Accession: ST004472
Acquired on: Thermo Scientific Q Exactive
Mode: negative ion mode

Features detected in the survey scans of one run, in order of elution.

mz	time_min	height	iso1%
305.068	15.30	3.7e5	-
97.000	15.31	2.8e5	-
186.103	15.31	1.5e5	-
156.997	15.31	1.5e5	-
112.985	15.31	1.2e5	-
78.981	15.31	1.0e5	-
125.900	15.32	1.6e5	-
283.264	15.32	1.4e5	-
89.024	15.32	3.6e5	-
143.107	15.32	3.3e5	-
96.939	15.32	2.8e5	-
78.936	15.32	1.0e5	-
85.999	15.33	5.4e5	-
116.972	15.34	2.7e5	-
94.030	15.34	1.0e5	-
89.024	15.35	3.1e5	-
106.041	15.35	1.4e5	-
365.051	15.36	2.3e5	-
85.999	15.37	5.6e5	-
271.998	15.38	1.6e5	-
89.024	15.38	3.7e5	-
101.060	15.38	2.6e5	-
95.025	15.38	1.0e5	-
367.046	15.38	9.9e4	-
123.902	15.39	4.6e5	-
125.900	15.39	1.4e5	-
85.999	15.40	5.6e5	-
101.060	15.41	2.8e5	-
78.937	15.42	1.0e5	-
97.000	15.43	2.7e5	-
96.960	15.44	1.3e5	-
101.024	15.45	2.1e5	-
105.038	15.46	4.2e5	-
125.900	15.46	1.5e5	-
115.076	15.47	2.7e5	-
96.939	15.48	2.9e5	-
74.024	15.48	9.9e4	-
270.003	15.49	3.7e5	-
101.061	15.49	2.6e5	-
105.038	15.49	4.1e5	-
